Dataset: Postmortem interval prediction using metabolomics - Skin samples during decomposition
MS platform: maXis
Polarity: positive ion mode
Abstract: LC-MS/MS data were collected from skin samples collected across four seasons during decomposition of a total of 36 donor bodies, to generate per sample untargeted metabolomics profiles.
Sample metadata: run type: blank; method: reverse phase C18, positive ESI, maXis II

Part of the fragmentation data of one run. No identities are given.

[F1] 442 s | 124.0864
m/z,abundance
124.087,1.00
107.061,0.12

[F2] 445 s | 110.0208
m/z,abundance
98.515,1.00
98.485,0.28
97.512,0.24
98.002,0.21
99.933,0.19

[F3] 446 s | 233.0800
m/z,abundance
233.080,1.00
109.066,0.17
148.989,0.11
168.944,0.08

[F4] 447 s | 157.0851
m/z,abundance
157.088,1.00

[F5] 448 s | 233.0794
m/z,abundance
233.080,1.00
173.115,0.07
187.990,0.06

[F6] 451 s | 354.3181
m/z,abundance
331.303,1.00
354.318,0.62
131.093,0.21
332.304,0.20
313.287,0.19
331.249,0.17
314.310,0.12
139.074,0.09
253.071,0.09
111.118,0.08
349.308,0.08
311.270,0.08
349.327,0.07
115.033,0.07
218.896,0.06
147.087,0.06
149.098,0.06
99.066,0.05

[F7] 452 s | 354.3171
m/z,abundance
354.318,1.00
331.295,0.66
332.311,0.24
313.295,0.16
349.310,0.12
333.310,0.11
95.011,0.11
139.062,0.10
230.143,0.09
117.076,0.08
313.244,0.08
111.094,0.08
131.087,0.08
231.140,0.07
226.960,0.06
275.240,0.06
314.299,0.06
147.084,0.06

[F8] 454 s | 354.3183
m/z,abundance
331.302,1.00
354.317,0.92
332.300,0.17
313.296,0.15
95.019,0.11
333.303,0.10
99.064,0.09
349.276,0.07
113.081,0.06
171.174,0.06
147.073,0.05
267.049,0.05
295.184,0.05
117.065,0.05
315.271,0.05
167.148,0.05
234.996,0.05
267.245,0.04

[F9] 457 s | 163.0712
m/z,abundance
105.036,1.00
154.990,0.28

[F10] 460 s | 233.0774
m/z,abundance
233.075,1.00
193.135,0.05
105.034,0.04

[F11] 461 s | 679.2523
m/z,abundance
365.136,1.00
337.107,0.60
366.128,0.15
338.104,0.09
337.020,0.03

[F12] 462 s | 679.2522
m/z,abundance
365.135,1.00
337.106,0.54
366.135,0.27
338.111,0.12
337.049,0.08
338.066,0.04
367.143,0.04
367.111,0.03
366.083,0.02

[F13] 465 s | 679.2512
m/z,abundance
365.134,1.00
337.102,0.49
366.139,0.19
338.113,0.06
366.090,0.04
366.061,0.03
365.011,0.03
367.141,0.03

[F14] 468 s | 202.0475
m/z,abundance
202.051,1.00
184.977,0.11
182.049,0.11
99.019,0.10

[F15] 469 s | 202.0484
m/z,abundance
202.050,1.00
177.957,0.16
169.054,0.12
156.972,0.11

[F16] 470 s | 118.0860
m/z,abundance
118.089,1.00
117.963,0.18

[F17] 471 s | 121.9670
m/z,abundance
121.967,1.00
103.959,0.18
89.981,0.05

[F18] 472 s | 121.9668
m/z,abundance
121.967,1.00
89.914,0.12

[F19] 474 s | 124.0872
m/z,abundance
124.087,1.00
105.943,0.16
116.971,0.11
115.967,0.09

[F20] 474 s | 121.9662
m/z,abundance
121.969,1.00
105.042,0.10
113.966,0.09
112.969,0.09

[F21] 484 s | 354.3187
m/z,abundance
331.303,1.00
354.320,0.87
332.304,0.27
313.294,0.24
333.293,0.12
349.303,0.12
145.107,0.11
147.078,0.11
257.233,0.09
125.088,0.08
285.249,0.07
149.105,0.07
315.276,0.07
117.071,0.07
103.064,0.07
97.103,0.06
311.263,0.06
243.211,0.06

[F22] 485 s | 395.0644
m/z,abundance
337.112,1.00
338.112,0.38
377.300,0.30
217.083,0.24
256.816,0.20
380.054,0.15
266.858,0.14
393.302,0.14
353.289,0.14
338.047,0.12
339.990,0.05

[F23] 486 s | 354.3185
m/z,abundance
331.302,1.00
354.319,0.95
332.313,0.25
313.270,0.13
313.298,0.12
131.090,0.11
331.246,0.11
111.121,0.09
349.301,0.09
97.100,0.08
350.323,0.07
135.087,0.07
147.084,0.07
332.253,0.07
240.062,0.07
117.075,0.06
121.068,0.05
167.178,0.05

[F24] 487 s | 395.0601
m/z,abundance
337.096,1.00
347.201,0.39
338.119,0.34
379.343,0.26
163.082,0.25
327.169,0.21
377.191,0.19
271.174,0.18
354.261,0.15
353.264,0.14
355.045,0.14
210.082,0.05
299.088,0.05

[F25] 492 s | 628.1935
m/z,abundance
371.095,1.00
372.105,0.35
223.059,0.33
355.073,0.29
446.120,0.27
299.057,0.24
359.036,0.19
281.063,0.16
285.000,0.16
372.046,0.13
391.292,0.13
373.097,0.13
585.388,0.11
297.099,0.11
447.117,0.11
593.115,0.10
301.055,0.10
359.857,0.10

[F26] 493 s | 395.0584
m/z,abundance
337.105,1.00
338.098,0.40
377.332,0.26
353.252,0.25
96.913,0.23
393.277,0.22
338.055,0.19
353.283,0.18
140.144,0.17
325.211,0.15
370.214,0.15
354.276,0.14
316.758,0.14
393.162,0.11
132.969,0.11
378.345,0.10
220.772,0.08

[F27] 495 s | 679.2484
m/z,abundance
365.134,1.00
337.104,0.54
366.140,0.21
338.103,0.09
365.046,0.04
367.146,0.03

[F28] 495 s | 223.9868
m/z,abundance
200.978,1.00
201.991,0.38
125.077,0.36
200.953,0.35
82.940,0.29
127.963,0.28
187.971,0.26
200.932,0.25
199.899,0.21
137.963,0.17

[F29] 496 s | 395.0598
m/z,abundance
337.113,1.00
337.079,0.73
208.848,0.26
338.115,0.25
349.354,0.20
206.003,0.18
393.298,0.16
338.060,0.14
393.257,0.13
337.875,0.12
368.801,0.11
337.182,0.10

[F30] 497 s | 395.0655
m/z,abundance
337.094,1.00
354.965,0.34
339.123,0.28
291.097,0.22
338.077,0.20
338.055,0.20
220.078,0.18
190.989,0.17
250.089,0.16
327.908,0.16

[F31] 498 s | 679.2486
m/z,abundance
365.134,1.00
337.103,0.40
366.138,0.15
338.106,0.11
367.135,0.04
339.098,0.02
365.032,0.02

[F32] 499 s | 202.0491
m/z,abundance
202.049,1.00
201.095,0.22
202.514,0.06

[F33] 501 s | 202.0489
m/z,abundance
202.048,1.00
195.957,0.05
155.976,0.03
153.959,0.03

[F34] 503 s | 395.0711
m/z,abundance
337.103,1.00
393.291,0.58
377.318,0.18
80.953,0.17
339.007,0.17
281.142,0.16
216.888,0.15
338.112,0.15
370.224,0.12
393.183,0.12
359.115,0.12
347.131,0.10
193.191,0.06
292.189,0.05

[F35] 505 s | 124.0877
m/z,abundance
124.088,1.00
105.958,0.04

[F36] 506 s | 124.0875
m/z,abundance
124.088,1.00
105.955,0.02

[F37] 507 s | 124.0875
m/z,abundance
124.086,1.00
83.059,0.07

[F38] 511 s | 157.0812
m/z,abundance
157.084,1.00
117.965,0.06

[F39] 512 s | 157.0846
m/z,abundance
157.085,1.00
102.094,0.11
114.121,0.07

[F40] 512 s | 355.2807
m/z,abundance
355.281,1.00
174.090,0.31
332.319,0.25
131.073,0.21
309.081,0.21
331.298,0.20
353.279,0.17
234.092,0.16
313.296,0.11
336.293,0.08
289.881,0.06

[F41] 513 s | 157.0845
m/z,abundance
157.086,1.00
133.976,0.06

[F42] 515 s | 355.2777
m/z,abundance
355.276,1.00
308.906,0.21
286.816,0.20
353.268,0.13
295.227,0.04
309.965,0.04

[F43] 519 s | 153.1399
m/z,abundance
153.137,1.00
135.099,0.21

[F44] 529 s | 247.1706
m/z,abundance
124.086,1.00
125.081,0.29
162.908,0.23
191.023,0.22
154.091,0.18

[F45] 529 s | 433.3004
m/z,abundance
229.000,1.00
197.008,0.77
281.110,0.62
194.998,0.54
317.079,0.46
365.145,0.43
267.090,0.38
283.092,0.34
198.970,0.33
212.978,0.33
213.017,0.33
214.985,0.33
244.043,0.31
247.018,0.31
164.988,0.30
231.025,0.28
284.985,0.28
353.177,0.28

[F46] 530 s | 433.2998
m/z,abundance
433.300,1.00
228.988,0.51
229.008,0.32
247.022,0.23
213.023,0.21
267.905,0.19
232.992,0.19
178.993,0.18
267.086,0.18
233.066,0.16
431.232,0.16
268.081,0.16
233.906,0.15
127.129,0.15
180.970,0.15
203.046,0.15
213.985,0.14
231.005,0.14

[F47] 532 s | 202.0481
m/z,abundance
202.044,1.00
189.228,0.17
141.061,0.15
155.975,0.12
159.936,0.11
143.976,0.11
118.946,0.10
138.093,0.10
177.964,0.09

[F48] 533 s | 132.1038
m/z,abundance
121.966,1.00
123.965,0.20
132.103,0.16
103.952,0.14

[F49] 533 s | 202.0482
m/z,abundance
121.080,1.00
177.964,0.77
141.935,0.57
174.049,0.50
180.090,0.26

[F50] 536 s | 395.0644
m/z,abundance
337.103,1.00
338.118,0.38
337.042,0.25
338.071,0.14
276.922,0.12
322.246,0.12
371.161,0.12
156.982,0.12
393.309,0.10
393.195,0.10
336.977,0.07
337.209,0.07
339.002,0.05
354.788,0.04
229.035,0.03

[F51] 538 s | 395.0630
m/z,abundance
337.105,1.00
338.108,0.21
336.985,0.12
338.311,0.11
142.974,0.10
261.184,0.10
249.062,0.09
393.118,0.09
107.969,0.09
211.139,0.08
82.938,0.08
219.917,0.08
332.161,0.07
393.275,0.07
393.216,0.07
353.278,0.06
377.321,0.05
337.234,0.03

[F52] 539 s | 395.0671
m/z,abundance
337.099,1.00
338.103,0.30
187.993,0.18
392.977,0.16
151.100,0.16
307.820,0.15
393.207,0.15
278.192,0.14
349.146,0.12
251.147,0.11
338.062,0.11
106.104,0.10
116.048,0.10
337.008,0.09
378.345,0.09
339.103,0.08
356.155,0.07
220.997,0.07

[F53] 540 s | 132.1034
m/z,abundance
121.967,1.00
86.102,0.16
122.964,0.15
123.939,0.13

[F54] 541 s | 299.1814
m/z,abundance
299.185,1.00
184.776,0.20
184.104,0.12
253.174,0.11
257.253,0.11
279.952,0.06
280.314,0.06
194.201,0.05

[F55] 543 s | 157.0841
m/z,abundance
157.085,1.00
90.970,0.10
97.067,0.06

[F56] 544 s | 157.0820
m/z,abundance
157.086,1.00
157.058,0.36
157.018,0.08

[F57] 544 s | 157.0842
m/z,abundance
157.087,1.00
81.066,0.11

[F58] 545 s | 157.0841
m/z,abundance
157.082,1.00
115.971,0.10
116.119,0.03

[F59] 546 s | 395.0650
m/z,abundance
337.106,1.00
338.110,0.15
377.329,0.11
393.304,0.09
137.961,0.08
337.006,0.07
208.896,0.06
312.291,0.06
393.199,0.06
339.093,0.05
261.108,0.05
377.286,0.05
393.125,0.05
313.081,0.05
263.942,0.04
226.961,0.04
333.842,0.03
335.713,0.03

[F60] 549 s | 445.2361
m/z,abundance
445.230,1.00
443.354,0.41
443.311,0.32
177.010,0.29
181.157,0.24
263.206,0.21
233.044,0.20
231.041,0.18
337.100,0.16
389.171,0.14
390.147,0.13
392.910,0.12
401.199,0.08
401.293,0.07
260.306,0.05

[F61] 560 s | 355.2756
m/z,abundance
353.217,1.00
233.075,0.77
297.154,0.60
222.058,0.58
353.133,0.50
334.045,0.47
319.120,0.46
319.267,0.42
316.808,0.22

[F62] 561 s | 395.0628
m/z,abundance
337.107,1.00
338.111,0.24
337.027,0.17
337.070,0.17
377.342,0.17
393.210,0.11
310.910,0.10
257.191,0.08
338.025,0.07
251.116,0.07
377.309,0.06
80.946,0.06
378.350,0.06
361.185,0.06
171.995,0.05

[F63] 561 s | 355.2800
m/z,abundance
355.279,1.00
296.299,0.10
233.069,0.10
315.202,0.09
190.852,0.08
353.225,0.07
227.049,0.05

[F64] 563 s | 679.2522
m/z,abundance
365.136,1.00
337.103,0.43
366.140,0.18
338.104,0.09
367.142,0.03

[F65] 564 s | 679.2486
m/z,abundance
365.134,1.00
337.103,0.46
366.138,0.17
338.096,0.07

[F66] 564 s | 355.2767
m/z,abundance
333.313,1.00
222.029,0.96
275.179,0.86
295.236,0.84
179.034,0.80
217.088,0.55
219.762,0.41

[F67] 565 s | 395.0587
m/z,abundance
337.100,1.00
338.100,0.18
83.065,0.07
393.213,0.07
339.110,0.06
203.026,0.06
377.304,0.06
337.017,0.06
393.286,0.05
281.173,0.05
245.236,0.05
337.272,0.05
333.260,0.04
338.144,0.04
355.029,0.04
379.696,0.03
338.769,0.02
335.995,0.02

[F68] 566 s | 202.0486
m/z,abundance
202.045,1.00
192.933,0.13
194.195,0.08

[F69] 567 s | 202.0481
m/z,abundance
202.047,1.00
91.049,0.11
197.991,0.08

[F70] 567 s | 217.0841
m/z,abundance
217.081,1.00
123.082,0.12
176.122,0.09
166.820,0.03

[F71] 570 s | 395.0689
m/z,abundance
337.105,1.00
338.114,0.19
377.321,0.09
309.282,0.08
107.953,0.08
195.134,0.08
338.039,0.08
337.027,0.07
355.035,0.07
254.904,0.07
82.949,0.06
338.068,0.06
337.004,0.06
80.931,0.06
337.053,0.06
393.305,0.06

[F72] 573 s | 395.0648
m/z,abundance
337.106,1.00
338.117,0.14
377.326,0.11
338.081,0.10
195.126,0.08
213.019,0.06
337.051,0.06
82.945,0.06
116.052,0.05
364.091,0.05
338.040,0.05
292.864,0.04
96.917,0.03
360.286,0.03
393.213,0.03
393.338,0.03
241.119,0.03
339.105,0.03

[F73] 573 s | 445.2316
m/z,abundance
411.110,1.00
443.353,0.94
315.096,0.81
202.985,0.76
179.072,0.75
132.108,0.71
183.204,0.71
303.078,0.69
443.189,0.67
443.517,0.65
248.854,0.61
389.161,0.54
277.053,0.51
333.106,0.50
389.180,0.47
316.093,0.46
80.948,0.19
411.153,0.18

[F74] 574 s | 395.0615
m/z,abundance
337.103,1.00
338.112,0.19
315.253,0.09
393.207,0.08
195.115,0.07
350.185,0.06
212.984,0.06
217.084,0.05
221.086,0.05
377.337,0.05
337.020,0.05
339.067,0.05
337.906,0.04
339.117,0.04
271.091,0.04
197.066,0.04
190.880,0.04
344.743,0.03
